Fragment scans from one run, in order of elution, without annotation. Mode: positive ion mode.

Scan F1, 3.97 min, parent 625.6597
110.069 (255)
120.080 (259)
129.102 (274)
289.940 (388)
393.967 (532)
413.974 (443)
415.973 (312)
455.988 (492)
475.992 (376)
477.987 (414)
478.997 (315)
540.005 (698)
541.008 (922)
558.012 (464)
559.017 (386)
622.027 (5024)
623.031 (10000)
624.033 (1646)

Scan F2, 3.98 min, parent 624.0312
393.970 (277)
455.986 (214)
475.993 (228)
477.988 (465)
540.005 (1087)
558.016 (299)
622.029 (10000)
624.031 (212)

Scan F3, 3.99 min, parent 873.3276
129.102 (10000)
146.063 (4312)
163.053 (1895)
169.133 (4290)
173.037 (1862)
174.058 (5757)
175.055 (1945)
185.092 (1569)
197.127 (1630)
212.103 (4192)
230.060 (1615)
232.110 (2384)
289.085 (1721)
315.111 (2798)
345.121 (1903)
574.176 (1864)
592.184 (3301)
707.209 (1848)

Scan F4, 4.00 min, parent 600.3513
129.102 (10000)
136.074 (2225)
140.070 (3306)
155.082 (4224)
155.114 (2225)
157.099 (1997)
171.115 (2112)
183.150 (2242)
185.093 (2585)
195.076 (2568)
201.123 (2603)
212.104 (6680)
217.138 (2258)
242.183 (3945)
256.167 (2488)
294.146 (2291)
311.170 (2406)
591.365 (1980)

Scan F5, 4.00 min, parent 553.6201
110.071 (7114)
120.082 (3621)
129.102 (3865)
130.049 (4519)
143.118 (3333)
147.076 (6851)
166.083 (3884)
169.128 (2925)
185.129 (4968)
195.085 (3149)
197.102 (5317)
199.104 (4131)
201.119 (2864)
208.070 (4050)
225.098 (10000)
227.101 (4622)
414.205 (3477)
437.229 (3108)

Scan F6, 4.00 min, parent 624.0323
393.970 (310)
413.975 (228)
415.971 (215)
455.986 (220)
475.992 (246)
477.988 (478)
540.006 (1282)
558.016 (431)
622.029 (10000)
624.032 (231)

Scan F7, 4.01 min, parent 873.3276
129.102 (10000)
146.063 (3704)
163.053 (1476)
169.133 (3909)
173.038 (1389)
174.058 (4417)
175.054 (1267)
185.091 (1519)
191.049 (1804)
197.127 (1464)
212.102 (3118)
232.111 (2091)
289.085 (1766)
315.112 (2600)
327.128 (1263)
574.174 (1342)
592.183 (1805)
707.210 (1298)

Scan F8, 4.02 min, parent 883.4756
104.053 (2357)
129.102 (10000)
146.063 (6846)
163.054 (2184)
169.132 (1340)
173.038 (1293)
174.058 (6704)
175.058 (1522)
185.091 (1420)
191.049 (1583)
200.104 (1429)
212.102 (2681)
232.111 (2000)
289.085 (3279)
315.111 (2034)
402.141 (1395)
430.131 (1416)
762.252 (1600)

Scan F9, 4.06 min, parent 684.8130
104.052 (3469)
110.070 (2874)
120.078 (4619)
129.102 (10000)
136.074 (6323)
171.112 (3716)
185.090 (2937)
189.090 (3430)
200.136 (4106)
213.115 (2937)
213.160 (3408)
228.134 (4702)
259.098 (2979)
278.112 (3120)
330.141 (3142)
477.252 (3018)
619.276 (2937)
622.033 (3696)

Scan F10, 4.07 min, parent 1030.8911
129.102 (10000)
146.063 (4277)
174.058 (6665)
184.109 (2145)
191.048 (2683)
200.103 (1938)
212.103 (9224)
289.084 (3428)
315.112 (6348)
327.130 (2798)
333.122 (1825)
374.147 (1807)
386.140 (1909)
402.144 (2661)
430.138 (2467)
603.190 (3193)
983.224 (1853)
983.392 (2065)

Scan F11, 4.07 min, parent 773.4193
104.053 (1247)
129.102 (10000)
146.063 (3767)
157.096 (1081)
163.053 (1963)
169.132 (1293)
174.058 (4456)
177.067 (994)
191.048 (1781)
205.064 (1062)
212.103 (1506)
232.110 (1247)
289.086 (881)
315.111 (2355)
402.143 (1002)
647.226 (1466)
691.217 (1028)
762.252 (945)

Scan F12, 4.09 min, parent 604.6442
102.057 (1882)
129.101 (7935)
130.086 (2825)
131.087 (2172)
136.075 (10000)
157.133 (2803)
159.076 (3306)
171.076 (1808)
183.111 (1968)
227.111 (3015)
229.117 (1775)
287.166 (2300)
305.181 (3809)
416.213 (1925)
434.230 (2235)
487.271 (1786)
547.309 (3774)
601.287 (1818)

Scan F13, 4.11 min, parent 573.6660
120.080 (4060)
129.102 (7793)
141.103 (3984)
159.090 (6416)
187.142 (3884)
197.127 (3508)
201.089 (3708)
211.141 (3760)
213.085 (3984)
215.134 (3384)
226.155 (10000)
244.093 (3860)
275.170 (4761)
285.153 (3584)
355.195 (5537)
471.292 (4285)
568.345 (6792)
572.027 (3484)

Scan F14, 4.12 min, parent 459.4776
110.071 (10000)
120.080 (5601)
129.102 (2324)
130.086 (2002)
136.075 (9434)
147.112 (1948)
166.060 (2563)
192.100 (1615)
193.098 (1384)
200.102 (1404)
207.124 (2072)
225.097 (1315)
235.118 (6387)
237.123 (5566)
257.138 (2013)
283.142 (1543)
285.135 (1298)
400.160 (1483)

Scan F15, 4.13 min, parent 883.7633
104.052 (2365)
129.102 (10000)
146.063 (4851)
157.096 (1897)
163.053 (2637)
169.133 (1931)
173.038 (1615)
174.058 (5923)
191.048 (1818)
212.102 (4163)
218.059 (1490)
232.110 (2671)
262.083 (1409)
289.085 (2117)
315.113 (2959)
402.140 (1583)
430.138 (1481)
647.228 (2465)

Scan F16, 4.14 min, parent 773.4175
104.053 (2167)
120.081 (2002)
129.102 (10000)
143.080 (1643)
146.063 (5073)
147.058 (1725)
157.098 (2119)
163.053 (2690)
169.134 (2222)
174.056 (2844)
177.068 (1932)
191.049 (1925)
212.101 (1740)
215.083 (1912)
232.110 (2333)
240.132 (1698)
315.113 (2520)
647.232 (1711)

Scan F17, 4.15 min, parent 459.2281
110.071 (10000)
120.080 (5303)
130.086 (1610)
136.075 (9883)
147.113 (1072)
162.102 (1050)
166.060 (1912)
192.101 (1271)
195.087 (1098)
207.123 (1246)
212.117 (996)
235.118 (3416)
237.122 (3999)
257.138 (1875)
283.143 (1186)
285.134 (1322)
382.150 (910)
400.160 (1438)

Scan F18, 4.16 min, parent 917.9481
129.101 (5469)
130.051 (2822)
138.052 (4111)
186.084 (2578)
204.089 (2512)
237.124 (6201)
246.182 (3711)
257.134 (3555)
261.113 (2222)
265.117 (10000)
289.085 (2356)
382.183 (3311)
589.271 (2512)
601.269 (2666)
628.342 (4666)
711.853 (2734)
712.351 (2734)
917.958 (3977)

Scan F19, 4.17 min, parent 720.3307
104.053 (1041)
110.070 (1903)
120.082 (2111)
129.101 (3186)
136.076 (2181)
143.117 (1035)
173.091 (1605)
191.102 (10000)
201.085 (1159)
228.133 (1130)
229.092 (1100)
246.087 (1112)
285.154 (2324)
311.180 (1017)
329.180 (1112)
342.172 (1261)
354.175 (1011)
562.258 (1255)

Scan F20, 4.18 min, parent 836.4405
101.071 (801)
129.101 (1649)
169.097 (1055)
169.133 (3328)
173.128 (1892)
189.121 (905)
197.128 (2917)
198.131 (1055)
201.122 (900)
246.091 (796)
267.105 (859)
268.164 (1067)
286.175 (10000)
357.214 (2324)
468.237 (1154)
596.267 (842)
602.287 (1084)
709.356 (1251)

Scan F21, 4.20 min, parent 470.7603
120.081 (10000)
121.084 (860)
129.102 (811)
130.086 (540)
147.112 (954)
171.112 (777)
181.097 (1144)
199.107 (800)
207.112 (1407)
230.150 (786)
233.165 (2207)
248.160 (1825)
261.157 (509)
282.144 (998)
349.208 (703)
428.251 (415)
446.260 (2002)
447.264 (432)

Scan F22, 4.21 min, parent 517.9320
104.054 (3206)
110.071 (2278)
120.080 (2388)
129.103 (10000)
130.101 (2727)
136.077 (2278)
150.056 (4021)
169.096 (2544)
187.107 (8101)
200.140 (3279)
201.122 (5132)
203.065 (2534)
215.101 (3655)
216.133 (4214)
226.154 (2983)
228.135 (2378)
229.119 (2727)
330.129 (2966)

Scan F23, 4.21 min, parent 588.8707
120.079 (3345)
129.100 (3384)
147.076 (4004)
147.114 (4736)
169.133 (10000)
183.150 (3853)
185.090 (3496)
197.130 (8535)
201.124 (4531)
211.144 (3704)
217.084 (3289)
242.184 (4473)
260.195 (4661)
470.330 (3608)
539.336 (6709)
539.837 (5039)
540.342 (4285)
558.011 (3328)

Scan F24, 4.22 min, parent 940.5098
102.054 (1689)
129.104 (1655)
130.050 (1917)
159.114 (1917)
198.124 (1708)
216.093 (1759)
216.134 (1986)
218.110 (3450)
226.119 (1672)
330.179 (1899)
339.200 (2996)
428.250 (2422)
437.263 (1777)
446.261 (6636)
616.657 (1638)
685.342 (1655)
937.469 (1812)
940.509 (10000)

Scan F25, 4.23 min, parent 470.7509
120.079 (10000)
129.099 (1849)
130.102 (1532)
171.110 (2561)
173.124 (1194)
181.091 (1628)
185.089 (973)
187.104 (1305)
199.105 (1525)
207.110 (2070)
230.143 (1221)
233.160 (2042)
248.153 (2098)
274.180 (1146)
282.139 (1677)
330.182 (1318)
349.198 (1118)
446.256 (2284)

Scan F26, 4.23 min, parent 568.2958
104.052 (3992)
110.069 (8027)
120.078 (4692)
129.100 (10000)
136.073 (9033)
137.076 (2917)
141.096 (3464)
169.129 (3992)
171.110 (3376)
173.125 (4277)
184.105 (3135)
187.105 (3486)
197.122 (3223)
201.121 (9165)
217.077 (3596)
219.074 (2939)
226.151 (8335)
471.320 (3794)

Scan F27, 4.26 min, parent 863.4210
171.106 (1153)
173.086 (2070)
173.122 (10000)
174.126 (1168)
183.143 (2749)
201.116 (8203)
202.121 (1555)
211.137 (1769)
243.099 (2527)
258.100 (1312)
272.150 (6113)
325.175 (2089)
355.184 (1787)
373.195 (2683)
374.199 (1160)
453.227 (3274)
552.293 (1653)
770.384 (1255)

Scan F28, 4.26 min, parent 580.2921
110.067 (2466)
120.076 (10000)
129.097 (5654)
130.046 (1599)
155.073 (1793)
159.071 (2593)
166.080 (6187)
173.122 (5630)
185.081 (1675)
187.064 (2046)
226.146 (1633)
231.106 (2230)
238.111 (1599)
277.109 (3140)
280.132 (1591)
297.142 (1750)
458.250 (1869)
559.297 (1650)

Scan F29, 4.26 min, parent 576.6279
104.047 (1960)
120.076 (9263)
129.098 (10000)
136.071 (2267)
141.095 (2708)
166.079 (8394)
173.124 (5391)
183.104 (2194)
187.099 (3198)
201.117 (1960)
212.094 (4607)
214.109 (2366)
226.146 (4460)
227.094 (2120)
246.173 (2059)
277.110 (3555)
426.181 (2354)
559.305 (2439)

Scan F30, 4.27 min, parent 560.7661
102.051 (4004)
120.075 (10000)
129.098 (1493)
132.096 (9521)
157.127 (1556)
173.086 (1960)
199.097 (1873)
201.115 (1752)
203.131 (6167)
245.068 (1626)
249.115 (1790)
251.105 (2467)
268.130 (3853)
277.107 (2081)
285.156 (3340)
459.700 (1720)
496.234 (2573)
513.259 (4985)

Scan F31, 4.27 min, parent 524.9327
110.068 (2357)
129.098 (2678)
136.070 (10000)
147.107 (2114)
156.071 (1265)
157.054 (2427)
159.085 (1768)
183.142 (2235)
187.096 (1473)
201.119 (2262)
203.057 (1438)
213.083 (1465)
215.098 (1543)
226.146 (2167)
246.170 (1248)
343.685 (2227)
443.260 (1256)
522.294 (1309)

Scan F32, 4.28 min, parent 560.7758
102.053 (3459)
110.071 (2303)
120.078 (10000)
129.099 (4158)
130.046 (2461)
132.100 (4956)
136.071 (2854)
156.076 (2068)
157.133 (2382)
183.147 (2112)
203.136 (3359)
213.085 (2617)
226.116 (2303)
245.075 (2101)
250.125 (2281)
251.107 (2338)
268.135 (4314)
513.270 (4089)

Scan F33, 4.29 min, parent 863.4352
129.098 (2371)
132.074 (1030)
173.091 (2371)
173.124 (10000)
183.145 (3618)
199.104 (1193)
201.120 (7529)
211.141 (1309)
212.096 (1364)
228.165 (1240)
272.156 (5811)
325.180 (1611)
342.173 (1232)
345.206 (1115)
373.202 (1743)
453.235 (1619)
552.304 (1301)
781.394 (1123)

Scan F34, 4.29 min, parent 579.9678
102.052 (2539)
110.070 (4221)
120.078 (10000)
129.100 (8501)
136.073 (4519)
141.096 (2881)
152.140 (3081)
155.079 (2280)
160.079 (3101)
166.083 (5322)
173.125 (5840)
186.118 (2400)
201.119 (3679)
209.097 (2500)
231.104 (4260)
315.162 (2220)
352.143 (2280)
426.194 (2280)

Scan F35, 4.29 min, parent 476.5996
120.078 (3381)
129.099 (10000)
130.102 (2642)
147.110 (3523)
153.065 (3508)
155.115 (2783)
157.093 (4829)
159.073 (2798)
173.126 (6733)
185.090 (7783)
201.121 (4744)
240.127 (6519)
258.141 (3125)
276.150 (3352)
280.160 (8027)
298.169 (3281)
300.150 (2642)
404.242 (3452)

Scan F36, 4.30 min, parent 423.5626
110.069 (6001)
120.078 (7593)
129.101 (5493)
156.073 (6729)
169.095 (6118)
169.130 (5474)
185.088 (2593)
187.104 (4255)
197.127 (3406)
213.080 (3323)
214.116 (2593)
218.098 (2407)
225.095 (4983)
235.120 (2119)
243.105 (10000)
311.165 (4492)
356.184 (3340)
385.223 (2440)

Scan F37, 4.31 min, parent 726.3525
110.072 (1335)
115.089 (1124)
120.084 (2023)
129.105 (10000)
136.080 (1539)
155.084 (1744)
159.083 (1219)
201.090 (1465)
213.089 (1771)
226.123 (3459)
240.137 (3474)
244.133 (1962)
355.167 (1315)
405.214 (1682)
438.288 (1246)
544.216 (1744)
545.216 (1294)
726.353 (2561)

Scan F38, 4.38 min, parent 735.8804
110.071 (3325)
120.078 (4541)
129.102 (10000)
136.074 (7148)
145.059 (3994)
159.074 (5337)
185.162 (8164)
193.096 (4219)
197.126 (7344)
213.122 (3374)
213.158 (5757)
240.132 (5806)
260.089 (4614)
346.142 (3672)
374.160 (4690)
402.161 (3425)
417.163 (3623)
466.256 (3276)

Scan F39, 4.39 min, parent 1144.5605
171.150 (1583)
189.087 (2568)
199.106 (1639)
217.081 (10000)
226.153 (1782)
227.101 (6890)
243.132 (2947)
254.149 (3943)
330.165 (6001)
331.169 (1810)
356.146 (2037)
431.213 (1735)
453.197 (2683)
459.206 (7212)
636.344 (1971)
636.845 (1953)
685.300 (2256)
991.831 (1564)

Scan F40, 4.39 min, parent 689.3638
110.071 (5039)
111.071 (3030)
120.080 (6797)
129.101 (10000)
136.075 (3635)
155.081 (4678)
159.091 (3655)
171.111 (2671)
185.091 (2747)
185.163 (4319)
244.094 (2443)
248.145 (2632)
259.090 (2747)
324.127 (5342)
452.219 (2500)
528.265 (2576)
539.269 (3447)
622.021 (2595)

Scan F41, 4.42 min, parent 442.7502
104.050 (2849)
127.085 (2225)
129.101 (6562)
143.080 (5186)
155.079 (2021)
156.099 (1896)
173.126 (2000)
183.110 (2793)
185.089 (2805)
191.083 (2214)
201.120 (10000)
213.083 (6851)
226.153 (3643)
228.132 (2188)
229.115 (2722)
283.172 (2810)
344.133 (2072)
441.189 (1813)

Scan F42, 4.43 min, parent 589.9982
104.051 (4189)
110.066 (3345)
120.080 (3740)
129.099 (5791)
143.079 (5981)
147.111 (3137)
155.081 (3276)
158.098 (2776)
173.125 (7603)
185.089 (3328)
201.120 (10000)
213.085 (9175)
226.149 (5239)
228.132 (2585)
229.115 (2620)
382.242 (2844)
441.193 (2742)
556.335 (2568)

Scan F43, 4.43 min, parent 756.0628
120.078 (1846)
126.052 (1993)
129.100 (4688)
136.073 (1925)
157.096 (5049)
172.107 (1858)
185.089 (3691)
185.164 (2979)
200.107 (2073)
201.121 (2605)
211.140 (2944)
212.099 (1642)
213.159 (1699)
243.131 (3511)
298.173 (10000)
299.171 (1586)
397.237 (1732)
707.367 (2242)

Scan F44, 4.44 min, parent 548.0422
110.070 (10000)
120.078 (6035)
129.101 (5044)
141.099 (3525)
169.094 (5396)
173.126 (2529)
181.105 (2844)
187.141 (3542)
201.121 (2289)
209.100 (6606)
213.084 (2239)
215.136 (3625)
223.152 (2358)
262.133 (2642)
280.135 (5083)
298.136 (2952)
322.181 (2301)
393.217 (3625)

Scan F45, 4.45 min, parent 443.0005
104.054 (3418)
110.071 (3503)
120.078 (4424)
129.102 (7329)
130.083 (3291)
143.079 (6558)
147.110 (3826)
155.079 (3997)
173.127 (6431)
185.089 (4465)
200.137 (3589)
201.123 (10000)
202.123 (3013)
211.107 (3376)
213.085 (4744)
226.152 (3782)
229.111 (4358)
280.160 (4038)

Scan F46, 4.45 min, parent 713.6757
120.079 (9507)
121.081 (2773)
129.100 (3867)
201.120 (3696)
207.109 (4956)
213.083 (3684)
226.152 (3950)
235.106 (1958)
249.120 (10000)
250.125 (1727)
277.115 (4612)
278.119 (2532)
284.120 (3518)
320.119 (2832)
346.136 (2827)
383.186 (1738)
407.151 (2300)
471.322 (2732)

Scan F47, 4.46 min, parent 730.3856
110.071 (8857)
120.079 (10000)
129.101 (3491)
141.100 (5610)
159.096 (3181)
169.094 (5693)
173.126 (6460)
201.119 (7910)
223.154 (3818)
226.151 (3213)
286.171 (3638)
298.134 (3279)
343.184 (3345)
469.251 (4714)
469.750 (4209)
593.332 (3784)
670.343 (3589)
706.414 (3181)

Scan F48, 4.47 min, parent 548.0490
110.071 (10000)
120.080 (6611)
129.102 (1877)
141.101 (3301)
169.096 (3591)
173.127 (3347)
181.107 (2405)
187.143 (3481)
201.122 (1931)
209.103 (4153)
215.138 (2240)
237.132 (1725)
249.121 (1863)
262.138 (2810)
280.138 (3118)
393.222 (2012)
462.251 (1733)
494.270 (1917)

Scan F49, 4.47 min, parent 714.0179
120.081 (10000)
129.102 (4397)
136.075 (5801)
155.117 (3140)
169.097 (2769)
173.127 (4146)
175.116 (5601)
183.113 (2795)
189.086 (6025)
201.121 (4900)
213.087 (5591)
217.081 (5498)
235.108 (4436)
249.122 (4980)
277.117 (3735)
332.112 (8330)
451.190 (3008)
471.329 (3125)

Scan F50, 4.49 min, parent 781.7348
129.103 (10000)
136.075 (4182)
143.081 (3525)
155.083 (3821)
167.081 (3481)
173.091 (3801)
214.117 (9448)
218.114 (7324)
257.158 (3545)
283.176 (4033)
285.155 (4182)
311.169 (7280)
356.191 (4521)
396.217 (3801)
399.235 (3608)
427.231 (5327)
569.306 (3630)
640.338 (3503)

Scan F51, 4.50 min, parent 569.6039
110.070 (3989)
120.082 (3135)
129.100 (1849)
136.075 (4402)
166.062 (1282)
183.112 (2073)
192.102 (1495)
207.122 (1185)
229.119 (1190)
235.118 (2257)
237.123 (10000)
238.126 (2068)
257.142 (1471)
265.116 (2490)
282.122 (1282)
285.133 (1228)
382.189 (1121)
497.212 (1495)

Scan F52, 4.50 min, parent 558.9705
110.070 (10000)
120.079 (5952)
128.106 (3384)
129.103 (4585)
131.083 (2737)
136.075 (3032)
141.101 (4031)
156.076 (7803)
169.096 (5342)
187.142 (2737)
209.103 (2773)
213.086 (3474)
215.141 (2903)
253.169 (3013)
255.145 (3660)
280.137 (4121)
298.137 (2996)
423.235 (5693)

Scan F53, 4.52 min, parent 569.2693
101.069 (1229)
110.071 (5293)
118.088 (1187)
120.081 (2847)
129.102 (1265)
136.075 (5117)
150.063 (1199)
159.091 (2612)
166.062 (1438)
183.111 (1504)
192.102 (1318)
201.122 (1086)
207.124 (1247)
235.118 (2417)
237.123 (10000)
238.125 (1820)
265.118 (1790)
285.133 (1086)

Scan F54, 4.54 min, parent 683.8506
110.071 (3792)
120.081 (4104)
129.103 (7827)
136.075 (5439)
147.114 (2485)
159.090 (3296)
159.113 (3125)
197.103 (3010)
197.121 (2500)
201.121 (2600)
218.150 (3281)
225.099 (10000)
226.113 (3225)
229.116 (2756)
274.118 (2386)
314.145 (2386)
332.162 (3408)
388.164 (2585)

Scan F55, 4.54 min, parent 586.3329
110.069 (2390)
129.102 (10000)
157.095 (3838)
167.080 (2588)
173.126 (3455)
183.111 (4365)
185.091 (4626)
201.122 (9761)
202.126 (2106)
213.089 (2896)
228.177 (2029)
229.118 (3696)
240.134 (2214)
298.179 (2084)
312.151 (2324)
315.163 (3223)
316.143 (2686)
558.015 (2150)

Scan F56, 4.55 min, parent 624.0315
393.970 (229)
455.985 (202)
475.992 (280)
477.988 (382)
540.005 (1049)
558.014 (340)
622.029 (10000)
624.032 (202)

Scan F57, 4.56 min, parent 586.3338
110.070 (6396)
120.081 (4568)
129.102 (10000)
136.075 (3086)
146.126 (3408)
157.095 (3110)
167.079 (4248)
169.132 (3728)
171.111 (4248)
183.113 (3110)
185.091 (5508)
185.128 (3926)
193.097 (3086)
201.121 (8271)
229.117 (4641)
270.180 (4099)
558.014 (4963)
584.295 (3679)

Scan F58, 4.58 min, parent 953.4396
129.103 (1985)
187.070 (1765)
260.087 (3225)
283.176 (6489)
313.110 (2013)
331.122 (2710)
357.140 (1918)
374.164 (2959)
384.149 (3196)
402.161 (10000)
403.163 (3025)
431.177 (2443)
487.252 (2252)
515.247 (3940)
516.248 (4236)
665.262 (2032)
947.428 (4199)
948.430 (2654)

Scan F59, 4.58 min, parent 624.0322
393.970 (294)
413.976 (232)
455.987 (312)
475.992 (254)
477.988 (525)
540.005 (1183)
558.015 (449)
622.029 (10000)
624.031 (217)

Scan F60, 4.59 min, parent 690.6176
110.072 (2627)
120.082 (2888)
129.101 (10000)
136.073 (3887)
141.066 (2520)
147.074 (2534)
169.134 (2028)
173.131 (2642)
213.088 (3425)
226.152 (2781)
231.097 (3225)
244.092 (2151)
251.148 (1981)
259.096 (2335)
365.695 (2012)
540.007 (2856)
567.961 (1951)
602.020 (2196)

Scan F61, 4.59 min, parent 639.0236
102.053 (2910)
115.084 (2996)
120.080 (3767)
129.065 (2397)
129.101 (10000)
131.081 (2106)
136.075 (2174)
171.117 (2157)
183.111 (2671)
185.100 (2106)
213.090 (2295)
249.153 (2346)
267.195 (2174)
332.117 (2449)
402.160 (3511)
574.279 (2380)
602.019 (2295)
603.021 (2157)

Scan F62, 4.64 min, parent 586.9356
110.070 (3806)
120.080 (4346)
129.103 (5127)
130.064 (2534)
157.098 (2488)
159.091 (10000)
170.058 (2507)
173.127 (2991)
183.148 (2971)
185.093 (2703)
187.108 (3928)
215.103 (3306)
226.152 (2712)
234.127 (2991)
263.100 (2869)
282.185 (3147)
330.127 (2571)
558.016 (2117)

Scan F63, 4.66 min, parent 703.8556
110.071 (2262)
129.102 (1870)
130.053 (1602)
136.076 (4834)
169.096 (2076)
169.134 (2335)
173.129 (2086)
185.163 (10000)
199.179 (1973)
207.086 (2438)
213.086 (3037)
213.159 (4578)
216.094 (1602)
221.091 (2810)
227.103 (2788)
244.092 (2056)
292.130 (2014)
310.148 (1683)

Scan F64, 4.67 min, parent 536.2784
104.053 (1201)
120.080 (4546)
129.101 (989)
132.081 (1096)
147.112 (1019)
181.096 (1373)
199.107 (1160)
206.099 (4678)
207.108 (1057)
233.163 (1378)
248.160 (3230)
251.121 (10000)
252.124 (1549)
279.115 (2378)
282.145 (1268)
349.207 (1324)
446.260 (5269)
447.265 (1262)

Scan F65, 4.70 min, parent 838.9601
110.071 (3767)
129.102 (6113)
136.077 (5630)
141.102 (3721)
157.097 (4685)
185.092 (5264)
185.163 (4661)
197.125 (4373)
201.122 (3381)
211.141 (4106)
226.160 (2971)
259.095 (2922)
298.175 (10000)
299.177 (5435)
310.211 (4204)
369.245 (3357)
397.242 (3672)
692.356 (2827)

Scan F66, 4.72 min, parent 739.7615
102.059 (1699)
120.080 (1893)
129.101 (3887)
171.149 (1772)
197.127 (2695)
201.117 (1727)
213.086 (1606)
226.154 (6094)
229.103 (1884)
256.165 (4597)
275.170 (1708)
427.235 (2096)
440.245 (1643)
471.288 (2622)
539.282 (1819)
568.342 (10000)
569.347 (2512)
667.409 (1958)

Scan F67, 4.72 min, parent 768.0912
110.069 (4038)
120.081 (5732)
129.102 (6250)
136.076 (8477)
169.133 (5640)
173.126 (3352)
185.163 (10000)
201.125 (4209)
213.158 (4819)
215.139 (3352)
223.109 (3162)
226.118 (4419)
226.155 (3867)
229.118 (3010)
237.136 (4324)
268.165 (2991)
296.196 (2971)
607.364 (3792)

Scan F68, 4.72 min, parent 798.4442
129.101 (10000)
136.074 (3513)
141.098 (3333)
169.133 (2834)
171.115 (3672)
183.112 (3633)
183.149 (6826)
185.164 (3813)
201.122 (6606)
211.143 (8740)
212.103 (4192)
213.085 (4690)
217.138 (3135)
226.118 (3572)
243.133 (3533)
247.107 (2874)
298.175 (3594)
400.217 (2874)

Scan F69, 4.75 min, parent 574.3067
110.071 (7510)
120.081 (10000)
129.101 (8369)
147.112 (4932)
159.090 (6763)
169.098 (7148)
173.127 (4954)
185.163 (8799)
186.167 (4570)
187.144 (4592)
201.084 (4119)
209.104 (4072)
213.088 (4050)
213.157 (5112)
215.135 (4368)
223.155 (6333)
237.134 (3914)
393.224 (4050)

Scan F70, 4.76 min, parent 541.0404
104.053 (3579)
129.101 (10000)
157.096 (2139)
167.082 (1731)
173.128 (5601)
185.093 (3223)
216.099 (1942)
226.118 (2925)
229.118 (1840)
240.132 (3760)
258.143 (3877)
276.153 (2896)
280.161 (1746)
300.155 (2429)
316.149 (2764)
404.248 (4014)
503.227 (2444)
503.314 (2646)

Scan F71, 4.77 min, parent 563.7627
110.070 (4148)
120.082 (2146)
136.075 (5205)
159.091 (1223)
166.061 (1925)
192.103 (2428)
193.095 (1421)
201.125 (2257)
207.123 (1234)
235.118 (4507)
236.120 (1178)
237.123 (10000)
238.124 (2406)
257.139 (1958)
265.117 (1787)
382.145 (2080)
382.184 (2080)
400.159 (1787)

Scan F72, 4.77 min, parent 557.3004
110.071 (3118)
120.080 (10000)
121.083 (1794)
129.101 (1740)
147.112 (1855)
155.081 (1243)
171.111 (3516)
185.163 (7495)
191.115 (1182)
200.139 (1537)
209.101 (2217)
213.157 (3918)
223.154 (2474)
270.179 (1207)
276.136 (1207)
295.105 (1169)
322.189 (1335)
343.163 (1311)

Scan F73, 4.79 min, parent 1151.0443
144.066 (3118)
172.060 (3643)
259.091 (3169)
301.106 (6636)
302.109 (2732)
356.110 (4255)
374.117 (6724)
430.142 (3923)
615.213 (2593)
692.721 (3101)
730.727 (3311)
731.060 (5063)
731.385 (4011)
786.278 (5234)
787.276 (2539)
904.481 (3118)
1039.067 (2522)
1151.045 (10000)

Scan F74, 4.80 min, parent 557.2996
110.069 (3242)
120.080 (10000)
122.069 (2944)
129.103 (6348)
136.075 (4910)
147.109 (4497)
159.095 (3652)
173.129 (4155)
181.109 (2739)
183.156 (4612)
185.054 (3630)
185.164 (7124)
186.084 (2717)
199.105 (2603)
201.121 (4109)
217.138 (3882)
229.117 (3264)
313.216 (2625)

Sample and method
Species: Homo sapiens
Instrument: maXis
Material: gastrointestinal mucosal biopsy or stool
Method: aqueous extract, maXis
Dataset: Human dataset
